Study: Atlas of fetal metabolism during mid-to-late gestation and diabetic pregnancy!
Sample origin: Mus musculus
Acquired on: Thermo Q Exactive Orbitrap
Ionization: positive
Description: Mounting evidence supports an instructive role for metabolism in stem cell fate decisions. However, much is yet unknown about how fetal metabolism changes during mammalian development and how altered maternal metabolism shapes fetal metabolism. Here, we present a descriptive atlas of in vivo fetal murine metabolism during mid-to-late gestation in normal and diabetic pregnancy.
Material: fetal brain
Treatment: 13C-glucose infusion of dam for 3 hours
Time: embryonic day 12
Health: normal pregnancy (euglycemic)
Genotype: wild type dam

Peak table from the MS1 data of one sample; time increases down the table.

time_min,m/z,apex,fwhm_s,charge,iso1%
18.93,176.8613,8.2e3,17,-,-
18.93,710.6560,8.0e3,41,-,-
18.93,602.7139,7.9e3,31,-,-
18.93,792.6344,7.3e3,38,-,-
18.93,776.6595,6.8e3,28,-,-
18.99,243.9796,9.3e4,45,-,-
18.99,277.0937,7.0e4,79,-,-
18.99,232.0395,4.9e4,69,-,-
18.99,137.9798,3.3e4,96,-,-
18.99,176.8476,3.2e4,27,-,-
18.99,194.8762,3.2e4,31,-,-
18.99,153.9572,2.6e4,86,-,-
18.99,254.8640,2.6e4,66,-,-
18.99,152.9197,2.5e4,83,-,-
18.99,160.8775,2.4e4,34,-,-
18.99,822.6357,2.0e4,38,-,-
18.99,216.9086,1.9e4,69,-,-
18.99,860.5917,1.8e4,35,-,-
18.99,176.8813,1.7e4,24,-,-
18.99,862.5900,1.6e4,35,-,-
18.99,946.5706,1.5e4,24,-,-
18.99,740.6524,1.4e4,52,1,54
18.99,626.7247,1.3e4,31,-,-
18.99,652.6919,1.3e4,24,-,-
18.99,960.5471,1.2e4,28,-,-
18.99,782.6170,1.2e4,45,-,-
18.99,436.7232,1.2e4,24,-,-
18.99,112.9312,1.2e4,86,-,-
18.99,784.6474,1.1e4,21,-,-
18.99,611.7009,1.1e4,52,-,-
18.99,176.8430,1.0e4,17,-,-
18.99,350.0055,1.0e4,55,-,-
18.99,798.5898,1.0e4,55,-,-
18.99,752.6452,9.8e3,28,-,-
18.99,649.6876,9.7e3,41,-,-
18.99,882.5720,9.7e3,45,-,-
18.99,591.7232,9.4e3,31,-,-
18.99,633.7144,9.4e3,35,-,-
18.99,180.9853,9.3e3,17,-,-
18.99,703.6691,9.1e3,38,-,-
18.99,800.5886,8.8e3,45,-,-
18.99,594.7274,8.8e3,34,-,-
18.99,552.7365,8.6e3,31,-,-
18.99,842.6104,8.3e3,38,-,-
18.99,568.7101,8.2e3,38,-,-
18.99,794.6368,7.4e3,21,-,-
19.05,213.0935,2.2e4,75,-,-
19.05,245.9780,1.5e4,38,-,-
19.05,160.9087,1.5e4,28,-,-
19.05,692.6791,1.4e4,31,-,-
19.05,691.6782,1.2e4,31,-,-
19.05,734.6686,9.9e3,38,-,-
19.05,279.0919,9.8e3,110,-,-
19.05,592.7225,8.5e3,55,-,-
19.05,795.6387,7.5e3,21,-,-
19.11,94.9206,7.4e3,17,-,-
19.16,278.0972,8.4e3,79,-,-
19.16,300.2003,5.0e3,17,-,-
19.28,212.0632,3.1e4,21,-,-
19.34,171.1370,9.1e3,17,-,-
19.34,118.1202,7.4e3,216,-,-
19.34,118.1001,6.9e3,174,-,-
19.34,99.0554,4.9e3,38,-,-
19.40,198.0062,5.2e3,21,-,-
19.40,569.7096,4.6e3,24,-,-
19.40,146.1171,4.5e3,59,-,-
19.40,187.0958,4.4e3,17,-,-
19.45,212.1366,1.0e4,76,-,-
19.45,402.7808,6.1e3,31,-,-
19.45,177.0540,4.8e3,59,-,-
19.45,878.5638,4.7e3,24,-,-
19.45,177.1480,4.4e3,76,-,-
19.51,600.7089,6.7e3,31,-,-
19.51,280.8432,5.5e3,27,-,-
19.51,500.6993,5.2e3,24,-,-
19.51,374.7739,5.1e3,17,-,-
19.57,212.0595,4.8e4,38,-,-
19.57,336.8091,1.9e4,59,-,-
19.57,418.7543,1.1e4,38,-,-
19.57,212.8512,8.7e3,41,-,-
19.57,250.0062,8.6e3,31,-,-
19.57,118.0723,6.4e3,104,-,-
19.57,250.0636,5.8e3,21,-,-
19.57,256.8620,5.2e3,24,-,-
19.63,290.8309,1.3e4,34,-,-
19.63,320.8354,1.2e4,75,-,-
19.63,372.7765,1.1e4,34,-,-
19.63,454.7229,8.2e3,31,-,-
19.63,236.8625,7.5e3,31,-,-
19.63,387.9615,7.3e3,38,-,-
19.63,536.6668,7.3e3,24,-,-
19.63,132.0764,6.4e3,80,-,-
19.63,118.0500,6.0e3,198,-,-
19.63,252.8403,4.9e3,21,-,-
19.63,189.1480,4.6e3,80,-,-
19.68,250.8424,2.2e4,41,-,-
19.68,234.8648,2.0e4,38,-,-
19.68,332.7873,1.1e4,38,-,-
19.68,332.8407,1.1e4,34,-,-
19.68,520.6920,6.5e3,34,-,-
